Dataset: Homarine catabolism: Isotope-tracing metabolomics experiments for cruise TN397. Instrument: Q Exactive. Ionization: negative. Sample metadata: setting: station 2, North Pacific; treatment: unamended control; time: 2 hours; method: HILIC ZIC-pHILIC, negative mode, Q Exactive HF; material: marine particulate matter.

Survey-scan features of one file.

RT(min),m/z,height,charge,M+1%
8.88,210.9313,3.8e5,-,-
8.88,286.9120,1.4e5,-,-
8.88,312.9085,8.2e4,-,-
8.89,61.0175,3.2e5,-,-
8.89,330.9192,1.3e5,1,27
8.89,77.9684,4.4e4,-,-
8.92,132.9533,1.3e5,-,-
8.92,213.0889,5.2e4,-,-
8.92,196.0739,4.8e4,-,-
8.92,143.0353,4.4e4,-,-
8.92,115.0047,4.0e4,-,-
8.94,154.0171,2.7e5,-,-
8.94,96.9208,6.0e4,-,-
8.96,109.9409,7.5e4,-,-
8.97,114.9352,1.3e5,-,-
8.99,122.0349,3.1e5,-,-
8.99,210.0782,7.0e4,-,-
8.99,164.0457,6.9e4,-,-
8.99,185.0824,6.5e4,-,-
8.99,166.0615,6.3e4,-,-
8.99,117.0196,6.3e4,-,-
8.99,156.0558,5.5e4,-,-
8.99,272.1086,5.1e4,-,-
8.99,211.0377,4.3e4,-,-
8.99,199.0732,4.2e4,-,-
9.00,133.0145,7.0e4,-,-
9.02,185.0215,4.0e4,-,-
9.03,186.0181,1.5e5,-,-
9.03,156.9968,1.0e5,-,-
9.03,61.0046,4.7e4,-,-
9.05,270.1115,1.5e5,-,-
9.05,155.0106,5.7e4,-,-
9.06,188.0153,4.7e4,-,-
9.06,125.8990,4.6e4,-,-
9.08,61.0023,8.6e4,-,-
9.09,61.0174,2.7e5,-,-
9.09,258.0984,6.7e4,-,-
9.11,128.8911,4.3e5,-,-
9.11,232.9245,6.9e4,-,-
9.11,78.9656,4.0e4,-,-
9.12,256.2362,4.5e4,-,-
9.12,185.9489,4.1e4,-,-
9.15,196.0645,1.9e5,-,-
9.15,172.0276,1.2e5,-,-
9.15,92.0324,5.6e4,-,-
9.15,258.9209,4.3e4,-,-
9.17,61.0167,4.5e5,-,-
9.17,96.9209,6.6e4,-,-
9.18,412.1475,2.0e5,1,18
9.18,253.0930,7.6e4,-,-
9.20,128.8911,4.2e5,-,-
9.20,94.9239,3.7e5,-,-
9.20,112.9981,1.6e5,-,-
9.22,194.8035,4.6e4,-,-
9.23,76.9868,1.5e5,-,-
9.23,80.0242,8.1e4,-,-
9.23,259.1300,7.0e4,-,-
9.23,156.0559,5.5e4,-,-
9.23,119.0604,4.6e4,-,-
9.23,183.0669,4.2e4,-,-
9.25,93.0195,4.8e4,-,-
9.25,109.0508,4.0e4,-,-
9.26,201.0774,4.0e4,-,-
9.28,61.0270,5.4e4,-,-
9.29,128.8910,4.4e5,-,-
9.29,125.9452,6.4e4,-,-
9.31,256.2362,4.3e4,-,-
9.32,257.9391,2.3e5,-,-
9.34,480.9090,6.4e4,-,-
9.34,96.9208,6.1e4,-,-
9.34,228.0696,4.5e4,-,-
9.35,186.0434,6.4e4,-,-
9.37,259.9362,7.8e4,-,-
9.38,248.0536,3.1e5,-,-
9.40,131.0353,2.9e5,-,-
9.40,135.0554,4.4e4,-,-
9.41,121.0509,4.5e5,-,-
9.41,122.0349,2.6e5,-,-
9.41,135.0667,9.2e4,-,-
9.41,96.9202,8.5e4,-,-
9.41,115.0291,5.2e4,-,-
9.41,151.0504,4.1e4,-,-
9.41,128.9982,4.1e4,-,-
9.43,195.0438,4.2e4,-,-
9.46,94.0035,5.8e4,-,-
9.46,174.0246,4.8e4,-,-
9.46,61.0361,4.6e4,-,-
9.48,92.9268,4.7e5,-,-
9.49,61.0166,3.3e5,-,-
9.49,76.9688,3.1e5,-,-
9.53,225.0890,4.0e4,-,-
9.54,152.9949,2.2e5,-,-
9.54,96.9208,6.2e4,-,-
9.56,107.0433,2.8e5,-,-
9.57,90.0086,2.1e5,-,-
9.57,149.0459,1.0e5,-,-
9.57,119.0352,4.4e4,-,-
9.57,146.0543,4.1e4,-,-
9.59,114.0549,1.2e5,-,-
9.60,160.0275,4.4e4,-,-
